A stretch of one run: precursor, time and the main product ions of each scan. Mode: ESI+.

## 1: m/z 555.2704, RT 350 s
mass/charge | rel. int.
:--- | :---
123.1086 | 952
177.0968 | 1079
237.1459 | 952
243.1948 | 889
310.2512 | 984
343.1620 | 1047
393.0686 | 1111
436.2279 | 1016
466.5411 | 984
495.2651 | 1841
552.3317 | 1460
553.3027 | 2539
553.3349 | 3554
555.2764 | 9999

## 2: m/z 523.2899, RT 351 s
mass/charge | rel. int.
:--- | :---
95.0848 | 1588
119.0852 | 1805
147.1179 | 2130
203.1786 | 3430
323.2209 | 2311
343.2213 | 1769
345.2105 | 2165
405.2213 | 2311
443.2516 | 1516
463.2673 | 2455
465.2405 | 3430
466.2423 | 2346
521.2743 | 2346
523.2914 | 9999

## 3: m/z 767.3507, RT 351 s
mass/charge | rel. int.
:--- | :---
131.0876 | 682
202.1723 | 704
283.1651 | 661
371.1714 | 810
372.1672 | 789
391.0519 | 725
416.2016 | 831
467.2445 | 1130
587.2753 | 981
637.8932 | 682
648.3058 | 938
707.3253 | 768
714.8090 | 682
767.3503 | 9999

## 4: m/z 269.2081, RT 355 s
mass/charge | rel. int.
:--- | :---
97.1032 | 992
133.0497 | 771
189.1090 | 799
223.0723 | 496
269.2072 | 9999

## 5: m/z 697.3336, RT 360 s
mass/charge | rel. int.
:--- | :---
323.8146 | 1071
376.2661 | 1208
395.2621 | 1263
456.2340 | 989
457.2541 | 1263
458.2559 | 1044
515.2778 | 1263
577.3032 | 2280
637.3147 | 1786
639.3499 | 1153
693.4343 | 1208
694.4444 | 1977
695.3568 | 2995
697.3372 | 9999

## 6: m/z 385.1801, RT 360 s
mass/charge | rel. int.
:--- | :---
80.9477 | 648
83.0829 | 725
151.1128 | 622
184.0732 | 751
239.0859 | 674
302.2220 | 414
320.9363 | 674
322.3920 | 699
341.2091 | 518
343.2127 | 414
359.2324 | 1399
360.2329 | 751
385.1783 | 9999

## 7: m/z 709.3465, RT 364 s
mass/charge | rel. int.
:--- | :---
83.0471 | 1180
89.0532 | 1180
123.1207 | 1033
148.1221 | 1062
173.1297 | 1091
327.2411 | 1564
409.2305 | 1651
469.2477 | 1947
470.2590 | 2301
589.2979 | 973
649.3232 | 4069
650.3224 | 973
707.4193 | 4040
709.3412 | 9999

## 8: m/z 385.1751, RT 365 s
mass/charge | rel. int.
:--- | :---
83.0888 | 568
87.0541 | 502
136.9557 | 502
145.0158 | 546
145.0984 | 590
163.1479 | 502
165.1290 | 524
257.1383 | 524
275.9227 | 524
288.0561 | 568
307.1798 | 633
351.0294 | 786
383.2354 | 721
385.1797 | 9999

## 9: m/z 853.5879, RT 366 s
mass/charge | rel. int.
:--- | :---
121.0845 | 1235
129.0693 | 1080
172.1181 | 1080
199.1667 | 1573
215.1389 | 1266
385.1836 | 1080
481.3087 | 1049
553.3203 | 1080
609.3057 | 1235
788.9849 | 1080
789.0222 | 1019
793.4030 | 1019
794.3790 | 1142
853.5847 | 9999

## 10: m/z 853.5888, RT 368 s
mass/charge | rel. int.
:--- | :---
145.0478 | 320
159.1186 | 373
199.1459 | 555
295.0201 | 341
419.2692 | 309
656.8291 | 363
680.8229 | 395
713.4153 | 459
755.3280 | 341
791.3765 | 448
849.6461 | 352
850.5285 | 341
851.4171 | 352
853.5907 | 9999

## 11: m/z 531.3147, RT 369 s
mass/charge | rel. int.
:--- | :---
102.0634 | 1109
135.1143 | 848
177.1105 | 554
201.1727 | 587
244.1824 | 604
307.2687 | 489
354.3022 | 489
403.2898 | 522
457.2773 | 538
505.6172 | 538
527.9128 | 489
529.3373 | 554
529.5590 | 522
531.3143 | 9999

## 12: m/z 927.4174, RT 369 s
mass/charge | rel. int.
:--- | :---
197.1297 | 633
305.2224 | 890
365.2449 | 950
651.1604 | 814
687.3513 | 754
688.3512 | 1191
689.3605 | 694
865.4276 | 860
866.3965 | 663
867.3942 | 1343
868.4050 | 663
924.0142 | 784
925.4286 | 3589
927.4177 | 9999

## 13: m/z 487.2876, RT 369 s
mass/charge | rel. int.
:--- | :---
81.0681 | 850
88.0477 | 685
89.0582 | 822
95.0841 | 1069
177.1069 | 685
227.0937 | 931
297.2441 | 850
301.1464 | 712
305.2606 | 1041
309.2153 | 1014
315.1052 | 685
431.1583 | 740
466.1692 | 657
487.2869 | 9999

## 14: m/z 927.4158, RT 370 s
mass/charge | rel. int.
:--- | :---
117.0693 | 861
143.0912 | 861
274.9977 | 861
426.1815 | 1025
625.3290 | 1434
804.3404 | 1066
807.3865 | 1721
808.3846 | 1700
867.4217 | 1476
868.3950 | 1394
869.4077 | 1905
923.0002 | 1025
925.4459 | 6044
927.4227 | 9999

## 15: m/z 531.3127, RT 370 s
mass/charge | rel. int.
:--- | :---
89.0627 | 683
121.0617 | 1200
164.1482 | 745
165.0882 | 870
166.0885 | 1428
229.2032 | 662
263.2038 | 973
275.1938 | 807
315.1718 | 1014
446.2353 | 745
521.7935 | 642
523.8116 | 704
524.3187 | 642
531.3161 | 9999

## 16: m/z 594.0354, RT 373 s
mass/charge | rel. int.
:--- | :---
85.0998 | 2753
87.0411 | 3322
89.0582 | 9999
121.0645 | 4713
124.0803 | 6359
127.1468 | 2626
133.0845 | 8510
134.0869 | 3068
166.0860 | 3701
177.1126 | 4713
188.1029 | 3068
210.1170 | 4271
586.6997 | 3036
592.0388 | 2657

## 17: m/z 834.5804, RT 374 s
mass/charge | rel. int.
:--- | :---
89.0588 | 558
117.0871 | 207
131.0721 | 240
133.0849 | 906
177.1105 | 781
227.1998 | 9999
228.2033 | 1639
229.2043 | 297
247.2027 | 276
291.2341 | 378
315.2487 | 237
832.5507 | 276
833.0503 | 261
834.5799 | 3825

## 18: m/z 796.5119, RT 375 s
mass/charge | rel. int.
:--- | :---
89.0583 | 204
133.0874 | 159
177.1098 | 139
227.2004 | 509
228.2066 | 222
229.2039 | 174
595.3264 | 218
792.5591 | 283
793.4775 | 892
793.5516 | 154
793.9777 | 664
794.4784 | 399
796.5127 | 9999

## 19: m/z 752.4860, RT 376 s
mass/charge | rel. int.
:--- | :---
89.0583 | 169
227.2009 | 329
228.2046 | 219
551.3058 | 193
748.5254 | 133
749.4513 | 544
749.9545 | 544
750.4609 | 289
752.4857 | 9999

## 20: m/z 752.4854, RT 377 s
mass/charge | rel. int.
:--- | :---
133.0869 | 177
227.2002 | 322
228.2034 | 169
551.3054 | 420
748.5251 | 147
749.4535 | 593
749.9535 | 477
750.4509 | 144
752.4857 | 9999

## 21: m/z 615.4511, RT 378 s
mass/charge | rel. int.
:--- | :---
89.0587 | 422
133.0847 | 441
227.1997 | 9999
228.2025 | 1418
597.4213 | 1291
598.4244 | 347
615.4501 | 1311

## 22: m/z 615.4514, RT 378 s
mass/charge | rel. int.
:--- | :---
89.0588 | 417
133.0853 | 481
177.1101 | 227
227.1999 | 9999
228.2030 | 1520
597.4219 | 1788
598.4248 | 563
615.4504 | 1864

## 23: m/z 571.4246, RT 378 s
mass/charge | rel. int.
:--- | :---
89.0584 | 383
133.0851 | 388
227.2001 | 9999
228.2032 | 1485
553.3947 | 1344
554.3972 | 387
571.4229 | 792

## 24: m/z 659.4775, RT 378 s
mass/charge | rel. int.
:--- | :---
89.0590 | 642
133.0847 | 572
177.1105 | 245
227.1999 | 9999
228.2026 | 1609
641.4468 | 915
642.4504 | 310
659.4771 | 1468

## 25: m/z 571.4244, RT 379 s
mass/charge | rel. int.
:--- | :---
89.0594 | 410
133.0847 | 399
227.1999 | 9999
228.2030 | 1540
553.3953 | 1424
554.3985 | 505
571.4231 | 845

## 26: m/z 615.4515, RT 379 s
mass/charge | rel. int.
:--- | :---
89.0585 | 484
133.0853 | 526
227.2000 | 9999
228.2036 | 1485
597.4208 | 1006
598.4261 | 392
615.4499 | 1171

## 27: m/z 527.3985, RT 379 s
mass/charge | rel. int.
:--- | :---
89.0593 | 248
133.0851 | 244
177.1115 | 204
227.1997 | 9999
228.2038 | 1604
509.3682 | 1493
510.3718 | 472
527.3973 | 396

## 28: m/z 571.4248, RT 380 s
mass/charge | rel. int.
:--- | :---
89.0586 | 464
133.0854 | 457
227.1998 | 9999
228.2036 | 1357
553.3950 | 1418
554.3973 | 427
571.4230 | 896

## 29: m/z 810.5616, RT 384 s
mass/charge | rel. int.
:--- | :---
89.0607 | 3091
121.0639 | 1369
133.0842 | 2510
147.0818 | 1100
175.0982 | 934
177.1124 | 1764
247.2070 | 1535
251.1823 | 809
291.2352 | 1017
629.3649 | 913
751.3989 | 1162
807.4029 | 1017
808.4104 | 1017
810.5652 | 9999

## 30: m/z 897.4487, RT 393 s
mass/charge | rel. int.
:--- | :---
147.0867 | 543
345.2389 | 530
476.3155 | 518
537.3198 | 801
597.3403 | 641
655.3890 | 765
657.3575 | 1283
717.3737 | 925
836.4498 | 715
837.4164 | 1221
893.5255 | 740
893.5762 | 789
895.4716 | 5439
897.4562 | 9999

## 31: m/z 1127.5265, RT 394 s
mass/charge | rel. int.
:--- | :---
145.0957 | 1190
157.0987 | 1042
199.1499 | 1279
219.1173 | 1339
231.1726 | 1071
445.3065 | 1101
708.3811 | 1250
827.4211 | 1726
889.4565 | 1131
948.4608 | 1190
1009.4828 | 1101
1068.5109 | 1548
1125.5610 | 3034
1127.5378 | 9999

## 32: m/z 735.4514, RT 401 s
mass/charge | rel. int.
:--- | :---
133.0850 | 555
140.9666 | 406
165.0540 | 377
227.1967 | 1398
228.2030 | 713
435.3636 | 456
437.2685 | 377
539.3824 | 357
557.3074 | 357
635.3591 | 367
732.3958 | 357
732.4543 | 466
732.5049 | 1060
735.4553 | 9999

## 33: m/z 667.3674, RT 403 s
mass/charge | rel. int.
:--- | :---
171.1224 | 521
227.1991 | 2514
307.2623 | 788
325.2702 | 1274
326.8948 | 591
428.2864 | 521
487.2942 | 1274
545.3441 | 510
547.3190 | 1055
607.3467 | 1958
608.3450 | 1205
664.4630 | 904
665.3909 | 3071
667.3655 | 9999

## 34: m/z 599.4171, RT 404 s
mass/charge | rel. int.
:--- | :---
89.0593 | 283
133.0880 | 428
227.1998 | 9999
228.2036 | 1186
249.1340 | 376
253.2158 | 220
297.8690 | 324
321.2317 | 226
424.6905 | 278
592.8644 | 249
596.3840 | 451
597.3059 | 243
597.4241 | 289
599.4143 | 1782

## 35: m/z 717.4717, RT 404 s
mass/charge | rel. int.
:--- | :---
123.1191 | 857
133.0841 | 982
133.1016 | 1089
183.1356 | 679
215.1817 | 928
227.1573 | 857
227.1990 | 2678
228.2037 | 947
263.1996 | 696
357.2150 | 679
419.2263 | 732
641.3839 | 696
715.3610 | 821
717.4767 | 9999

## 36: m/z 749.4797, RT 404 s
mass/charge | rel. int.
:--- | :---
81.0684 | 1944
214.1183 | 2554
227.1971 | 5387
311.2736 | 4500
451.2028 | 2833
453.3070 | 2388
513.3187 | 4609
569.3459 | 2666
573.3286 | 4109
633.6028 | 2054
691.4100 | 3222
692.3929 | 2221
693.3809 | 9999
746.9861 | 2388

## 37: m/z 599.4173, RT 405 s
mass/charge | rel. int.
:--- | :---
89.0587 | 417
147.9336 | 262
161.0798 | 262
177.1140 | 358
199.1344 | 213
227.1993 | 9999
228.2027 | 1462
357.2902 | 203
553.3902 | 586
597.8641 | 310
599.4183 | 2427

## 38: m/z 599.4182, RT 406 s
mass/charge | rel. int.
:--- | :---
133.0837 | 409
161.0764 | 220
227.1997 | 9999
228.2038 | 1218
229.2096 | 271
309.1891 | 220
553.4018 | 373
596.3698 | 261
597.3058 | 343
599.4247 | 2317

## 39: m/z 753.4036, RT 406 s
mass/charge | rel. int.
:--- | :---
89.0581 | 1113
513.3215 | 1669
573.3372 | 1214
633.3621 | 1600
693.3759 | 2939
694.3815 | 726
695.4133 | 568
749.4631 | 1044
750.4910 | 2020
751.3820 | 568
751.4338 | 3291
751.5085 | 1896
751.5728 | 556
753.4020 | 9999

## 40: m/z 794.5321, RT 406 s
mass/charge | rel. int.
:--- | :---
87.0416 | 9843
133.0879 | 9999
145.0912 | 6824
147.1173 | 5555
210.1145 | 6824
291.2312 | 6668
292.2120 | 5555
331.1442 | 5714
735.4890 | 5555
747.4805 | 7616
748.5112 | 6350
768.4805 | 5714
790.9742 | 6506
792.4797 | 6986

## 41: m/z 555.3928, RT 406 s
mass/charge | rel. int.
:--- | :---
95.0845 | 260
127.0739 | 266
133.0869 | 342
227.1987 | 9999
228.2077 | 481
231.2092 | 304
232.1249 | 266
255.2274 | 494
369.3368 | 272
433.2501 | 367
480.1773 | 260
493.2869 | 285
553.2963 | 1570
555.3979 | 1727

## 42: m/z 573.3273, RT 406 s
mass/charge | rel. int.
:--- | :---
121.0993 | 1142
127.0692 | 618
189.1630 | 655
243.1716 | 787
255.2296 | 693
331.2620 | 768
373.2453 | 880
473.2916 | 637
495.3537 | 693
501.3024 | 1180
502.3148 | 787
553.4427 | 674
570.4207 | 674
573.3266 | 9999

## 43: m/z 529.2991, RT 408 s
mass/charge | rel. int.
:--- | :---
91.0629 | 669
221.1332 | 821
228.2079 | 756
241.2006 | 756
255.2315 | 1102
327.1999 | 1533
348.6578 | 713
406.0002 | 669
457.2709 | 2700
509.4098 | 1642
510.4030 | 842
522.3232 | 734
522.8466 | 950
529.2975 | 9999

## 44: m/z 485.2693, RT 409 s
mass/charge | rel. int.
:--- | :---
133.0829 | 2074
166.0903 | 1053
222.1280 | 1083
255.2320 | 9999
256.2378 | 3127
283.1652 | 1022
413.2500 | 2693
414.2603 | 1083
463.2474 | 1022
465.3733 | 1053
466.3836 | 1053
469.3213 | 1207
483.4009 | 1053
485.2686 | 9657

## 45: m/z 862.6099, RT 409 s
mass/charge | rel. int.
:--- | :---
89.0578 | 534
102.0282 | 219
131.0748 | 290
133.0867 | 534
255.1870 | 290
255.2316 | 9999
256.2359 | 2654
295.6803 | 316
299.2527 | 296
317.0231 | 213
623.3813 | 232
845.5692 | 348
862.6092 | 4030

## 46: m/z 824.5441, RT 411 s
mass/charge | rel. int.
:--- | :---
255.2319 | 216
256.2372 | 292
595.3218 | 240
820.5929 | 228
821.5009 | 177
821.5838 | 260
824.5435 | 9999

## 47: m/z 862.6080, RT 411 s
mass/charge | rel. int.
:--- | :---
87.0428 | 459
89.0583 | 449
133.0843 | 1067
177.1096 | 571
242.2811 | 246
255.2310 | 9999
256.2339 | 1217
567.3645 | 208
621.4197 | 363
639.3552 | 203
845.5713 | 358
846.5769 | 262
862.6064 | 4553

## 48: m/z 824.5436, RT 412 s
mass/charge | rel. int.
:--- | :---
255.2300 | 234
256.2339 | 311
595.3306 | 373
821.6053 | 134
824.5435 | 9999

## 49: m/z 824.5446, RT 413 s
mass/charge | rel. int.
:--- | :---
173.1322 | 140
255.2317 | 395
256.1922 | 146
256.2317 | 371
258.2312 | 119
573.3330 | 152
595.3270 | 214
596.3243 | 131
763.4045 | 119
820.5945 | 282
822.5706 | 149
824.5429 | 9999

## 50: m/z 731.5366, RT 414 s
mass/charge | rel. int.
:--- | :---
89.0583 | 460
133.0849 | 475
255.2311 | 9999
256.2345 | 1844
713.5032 | 592
714.5112 | 260
731.5367 | 2054

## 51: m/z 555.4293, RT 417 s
mass/charge | rel. int.
:--- | :---
89.0577 | 230
227.2016 | 260
255.2310 | 9999
256.2349 | 1501
537.3988 | 1199
538.3976 | 269
555.4317 | 534

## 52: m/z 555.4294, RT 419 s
mass/charge | rel. int.
:--- | :---
89.0592 | 234
133.0842 | 233
255.2310 | 9999
256.2347 | 1442
537.3983 | 1344
538.4068 | 367
555.4296 | 562

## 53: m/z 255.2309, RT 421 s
mass/charge | rel. int.
:--- | :---
80.9490 | 705
83.0842 | 627
95.0830 | 887
255.2290 | 9999

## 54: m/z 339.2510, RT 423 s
mass/charge | rel. int.
:--- | :---
76.0373 | 879
132.1041 | 586
185.1255 | 616
219.2081 | 792
233.2198 | 762
248.2480 | 499
337.1069 | 674
337.1720 | 733
337.2031 | 586
337.2435 | 733
339.2490 | 9999

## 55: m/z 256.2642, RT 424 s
mass/charge | rel. int.
:--- | :---
82.9451 | 503
88.0739 | 595
109.1044 | 846
131.0453 | 503
164.9066 | 938
180.1000 | 801
214.2467 | 824
215.2564 | 732
256.2602 | 9999

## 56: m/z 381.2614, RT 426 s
mass/charge | rel. int.
:--- | :---
77.0027 | 9999
100.0750 | 4792
161.1031 | 4582
203.1296 | 3957
257.2325 | 4792
302.9682 | 6874
321.2423 | 4167
322.1307 | 3332
362.7892 | 5209
379.3531 | 4167
381.2640 | 6039

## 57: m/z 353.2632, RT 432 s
mass/charge | rel. int.
:--- | :---
99.0635 | 1215
108.0497 | 1077
131.0865 | 2326
147.0818 | 1146
163.1159 | 1042
295.2833 | 1250
310.2976 | 1180
313.2915 | 2291
331.3031 | 7363
332.3043 | 3506
338.3399 | 2430
349.3217 | 2951
351.2270 | 1111
353.2649 | 9999

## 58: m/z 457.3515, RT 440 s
mass/charge | rel. int.
:--- | :---
79.0539 | 622
158.9250 | 598
173.1315 | 478
195.0972 | 431
200.8803 | 1053
240.1857 | 742
253.1648 | 574
450.4607 | 550
457.3471 | 9999

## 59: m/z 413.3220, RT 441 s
mass/charge | rel. int.
:--- | :---
119.0852 | 1405
123.1172 | 1242
139.1447 | 915
198.1123 | 686
273.1364 | 588
275.2683 | 1045
285.1491 | 719
292.2709 | 784
353.2463 | 654
374.7829 | 784
397.2685 | 1013
411.3083 | 948
411.4683 | 850
413.3213 | 9999

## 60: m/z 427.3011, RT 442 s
mass/charge | rel. int.
:--- | :---
120.0823 | 565
149.1270 | 753
166.0831 | 659
207.2087 | 588
284.8143 | 400
307.2571 | 377
308.2660 | 612
382.2934 | 447
411.2151 | 447
425.2810 | 1435
427.3022 | 9999

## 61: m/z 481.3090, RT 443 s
mass/charge | rel. int.
:--- | :---
83.0843 | 395
89.0574 | 828
95.0853 | 395
133.0848 | 1001
144.0746 | 395
177.1098 | 976
187.0775 | 494
221.1383 | 470
283.2624 | 5527
284.2660 | 1038
388.7703 | 408
479.3312 | 964
479.3997 | 568
481.3045 | 9999

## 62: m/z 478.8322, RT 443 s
mass/charge | rel. int.
:--- | :---
83.0857 | 1049
97.0967 | 688
133.0832 | 984
165.0938 | 754
251.8195 | 721
283.1752 | 721
283.2608 | 9999
284.2673 | 2427
298.1604 | 1279
314.2074 | 721
343.2173 | 1016
373.2085 | 820
424.1853 | 688
475.0922 | 1016

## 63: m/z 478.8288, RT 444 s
mass/charge | rel. int.
:--- | :---
89.0583 | 2356
109.0819 | 1446
113.0939 | 909
125.1286 | 785
254.1413 | 1405
283.2616 | 9999
284.2479 | 992
297.0855 | 1322
337.2758 | 992
419.2250 | 826
437.2156 | 826
442.3211 | 950
476.3701 | 826
478.8323 | 1157

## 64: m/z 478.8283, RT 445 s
mass/charge | rel. int.
:--- | :---
126.0968 | 1324
133.0861 | 1826
177.1173 | 1416
227.2114 | 1416
239.0718 | 1553
239.2332 | 3379
240.1353 | 1553
255.2331 | 4108
276.1529 | 1644
283.2614 | 9999
284.2601 | 2009
359.1941 | 1689
372.9590 | 1461
470.8176 | 1278

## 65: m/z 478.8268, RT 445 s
mass/charge | rel. int.
:--- | :---
83.0857 | 1410
89.0551 | 1544
109.0989 | 2147
166.0898 | 2013
171.1394 | 1878
195.1170 | 1811
222.1330 | 2080
223.0617 | 1677
283.2379 | 3354
283.2653 | 9999
299.0645 | 1946
308.0943 | 1477
360.3342 | 2147
382.6676 | 2080

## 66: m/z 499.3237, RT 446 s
mass/charge | rel. int.
:--- | :---
87.0432 | 366
151.1445 | 389
199.1653 | 435
232.1223 | 423
235.0927 | 423
254.1274 | 435
283.2578 | 3249
291.9590 | 629
357.1972 | 355
496.2988 | 801
496.3350 | 469
496.8524 | 366
497.3277 | 595
499.3203 | 9999

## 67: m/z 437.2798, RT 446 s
mass/charge | rel. int.
:--- | :---
83.0096 | 742
89.0572 | 1838
98.1008 | 936
98.9834 | 4484
133.0872 | 1032
135.9911 | 1032
177.1138 | 1677
207.1706 | 710
222.9294 | 742
239.1417 | 774
283.2657 | 4741
317.2076 | 742
377.2661 | 2678
437.2842 | 9999

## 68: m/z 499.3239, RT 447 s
mass/charge | rel. int.
:--- | :---
137.1334 | 177
162.9104 | 218
188.1038 | 218
279.2688 | 232
283.2585 | 1208
298.1636 | 273
306.1618 | 205
373.2226 | 259
396.4155 | 205
409.7160 | 232
466.2262 | 205
496.3307 | 464
497.3441 | 191
499.3234 | 9999

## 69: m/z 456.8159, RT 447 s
mass/charge | rel. int.
:--- | :---
114.1353 | 971
162.0515 | 615
177.0759 | 1133
219.1205 | 906
239.2337 | 1618
241.2271 | 906
283.2623 | 3430
307.2179 | 971
307.2638 | 842
343.2258 | 712
443.3428 | 712
449.3061 | 939
455.2011 | 809
455.3009 | 9999

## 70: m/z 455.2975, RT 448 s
mass/charge | rel. int.
:--- | :---
120.0757 | 568
180.0977 | 406
191.0189 | 751
191.1748 | 446
276.1603 | 568
283.2632 | 1034
385.2844 | 690
409.0949 | 446
423.3461 | 527
452.4647 | 710
453.1645 | 406
455.3024 | 9999

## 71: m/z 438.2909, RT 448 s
mass/charge | rel. int.
:--- | :---
87.0408 | 3281
97.1010 | 5220
98.9819 | 6118
123.1142 | 3133
129.0510 | 4922
183.9728 | 4028
203.1342 | 4179
261.2594 | 3432
283.2622 | 2686
284.2518 | 3133
309.1911 | 2835
377.2661 | 9999
391.3456 | 3581
436.3129 | 2984

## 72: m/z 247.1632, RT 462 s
mass/charge | rel. int.
:--- | :---
83.0622 | 1028
124.0864 | 9999
125.0906 | 1139
148.0871 | 750
166.1220 | 722
184.8872 | 972
189.1118 | 2138
190.0975 | 972
206.1347 | 1111
247.1632 | 4777

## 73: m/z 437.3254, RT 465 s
mass/charge | rel. int.
:--- | :---
85.0981 | 353
95.0867 | 522
98.9829 | 4807
115.0765 | 415
201.1325 | 338
230.0062 | 446
230.9959 | 476
235.2481 | 261
241.2198 | 430
283.1647 | 261
290.0537 | 399
434.8067 | 353
435.2157 | 461
437.3206 | 9999

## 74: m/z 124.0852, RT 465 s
mass/charge | rel. int.
:--- | :---
123.0955 | 436
124.0377 | 1238
124.0851 | 9999

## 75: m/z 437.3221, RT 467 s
mass/charge | rel. int.
:--- | :---
83.0825 | 379
85.0999 | 325
91.0531 | 312
98.9834 | 5932
105.0609 | 325
116.9935 | 420
201.0990 | 352
216.9790 | 339
337.9862 | 379
377.2968 | 379
379.2145 | 447
402.8430 | 474
435.3070 | 501
437.3225 | 9999

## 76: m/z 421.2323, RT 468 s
mass/charge | rel. int.
:--- | :---
87.0416 | 314
95.0850 | 463
145.1024 | 347
152.0638 | 364
203.0482 | 463
321.1450 | 1719
347.1016 | 430
351.1946 | 644
363.1702 | 694
379.1545 | 479
386.2399 | 364
402.3538 | 496
419.0811 | 347
421.2352 | 9999

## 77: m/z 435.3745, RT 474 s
mass/charge | rel. int.
:--- | :---
98.9826 | 9999
116.9950 | 1096
171.1008 | 930
179.1749 | 731
180.9889 | 1063
197.0089 | 764
214.9878 | 797
223.0232 | 964
254.2779 | 997
267.0875 | 764
281.1061 | 764
347.7356 | 698
381.3155 | 997
433.2993 | 1927

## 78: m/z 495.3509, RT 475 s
mass/charge | rel. int.
:--- | :---
83.0879 | 1160
89.0590 | 2184
98.9832 | 2014
133.0853 | 5903
134.0867 | 1399
153.0802 | 1160
171.1338 | 3379
177.1134 | 1638
221.1339 | 1672
283.2525 | 1194
311.2922 | 9999
312.2916 | 2355
460.4176 | 1433
493.3770 | 1330

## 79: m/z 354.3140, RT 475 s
mass/charge | rel. int.
:--- | :---
75.0237 | 1050
97.0988 | 668
99.0596 | 973
113.0728 | 553
117.0733 | 820
121.0658 | 630
131.0890 | 1221
135.0808 | 572
314.2935 | 592
315.0922 | 534
331.3032 | 9999
332.3051 | 2309
352.1438 | 935
352.2179 | 611

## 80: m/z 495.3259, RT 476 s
mass/charge | rel. int.
:--- | :---
81.0684 | 898
89.0582 | 880
100.0741 | 528
133.0853 | 2306
177.1015 | 581
177.1227 | 828
295.1359 | 581
311.2578 | 739
311.2961 | 5878
312.2973 | 2289
346.8077 | 722
425.2808 | 810
430.4839 | 493
495.3195 | 9999

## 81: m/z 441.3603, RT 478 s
mass/charge | rel. int.
:--- | :---
83.0883 | 5678
263.2648 | 7295
268.8120 | 6219
304.0697 | 8917
311.2944 | 7025
370.1693 | 6489
379.2139 | 5137
381.2135 | 5137
393.2039 | 6219
414.4653 | 6219
423.2079 | 6219
438.9393 | 4864
439.1818 | 6754
439.5058 | 9999

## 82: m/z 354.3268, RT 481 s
mass/charge | rel. int.
:--- | :---
77.0048 | 1421
97.0995 | 947
109.1000 | 1449
115.0616 | 1142
119.0800 | 1003
131.0897 | 1727
141.1058 | 975
145.1046 | 835
251.2782 | 1058
310.3147 | 1170
313.2894 | 3703
314.1785 | 975
331.3001 | 9999
332.3043 | 1894

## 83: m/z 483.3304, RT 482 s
mass/charge | rel. int.
:--- | :---
89.0589 | 276
133.0856 | 396
162.9082 | 324
165.1650 | 372
205.1369 | 300
270.3126 | 252
352.7892 | 348
468.1194 | 300
480.5536 | 420
481.2862 | 432
481.3437 | 432
481.5384 | 276
481.7916 | 384
483.3320 | 9999

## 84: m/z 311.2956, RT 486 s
mass/charge | rel. int.
:--- | :---
83.0836 | 3432
88.0723 | 9999
139.1124 | 3581
141.0967 | 2388
184.8559 | 3432
253.1209 | 4028
270.2821 | 3282
281.1678 | 2537
309.3113 | 3432
309.3419 | 5818

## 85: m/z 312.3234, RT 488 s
mass/charge | rel. int.
:--- | :---
88.0756 | 716
95.0157 | 323
95.0819 | 449
128.1049 | 393
135.0415 | 267
190.1023 | 435
270.2812 | 1180
272.2785 | 267
294.2459 | 435
310.3086 | 337
312.3251 | 9999

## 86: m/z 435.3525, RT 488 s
mass/charge | rel. int.
:--- | :---
98.9840 | 9999
116.9974 | 817
164.9835 | 601
194.9931 | 457
197.1986 | 529
229.0041 | 793
230.9836 | 649
237.9990 | 505
251.0911 | 1034
312.2960 | 601
321.1385 | 601
432.8865 | 481
433.3005 | 2356
433.3916 | 793

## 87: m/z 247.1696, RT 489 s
mass/charge | rel. int.
:--- | :---
85.0991 | 735
124.0858 | 9999
125.0920 | 1417
162.9101 | 604
165.1174 | 577
189.1161 | 1181
190.1118 | 604
206.1423 | 1312

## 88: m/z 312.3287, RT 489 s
mass/charge | rel. int.
:--- | :---
83.0852 | 549
88.0747 | 549
95.0852 | 549
97.1010 | 526
107.0519 | 778
121.0253 | 389
185.1373 | 481
294.1742 | 549
309.8342 | 549
310.3179 | 481
312.3258 | 9999

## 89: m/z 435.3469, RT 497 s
mass/charge | rel. int.
:--- | :---
98.9829 | 9999
105.0435 | 494
123.1145 | 334
178.9976 | 557
210.9916 | 701
213.0026 | 780
214.9861 | 589
215.9921 | 350
239.1498 | 350
259.1153 | 557
311.3015 | 1385
343.1869 | 382
377.2638 | 446
433.2959 | 764

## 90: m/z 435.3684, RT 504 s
mass/charge | rel. int.
:--- | :---
85.0610 | 504
98.9839 | 9999
116.9958 | 504
148.9522 | 666
180.0762 | 685
194.9975 | 1081
197.0139 | 865
213.0096 | 1099
251.2397 | 576
267.1726 | 721
281.0981 | 450
283.1004 | 774
317.2959 | 450
433.3000 | 1135

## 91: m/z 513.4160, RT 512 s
mass/charge | rel. int.
:--- | :---
90.9772 | 783
113.1001 | 731
117.0890 | 887
175.1311 | 1827
177.1152 | 652
204.1594 | 679
231.1378 | 652
256.2563 | 783
311.2965 | 574
363.1033 | 627
510.3824 | 809
511.3603 | 9032
511.4236 | 862
513.4148 | 9999

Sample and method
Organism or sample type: Homo sapiens
Mass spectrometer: maXis
Study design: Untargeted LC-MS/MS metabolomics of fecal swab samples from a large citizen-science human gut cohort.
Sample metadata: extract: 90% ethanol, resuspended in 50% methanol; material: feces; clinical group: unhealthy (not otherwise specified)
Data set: AmericanGut3K dataset
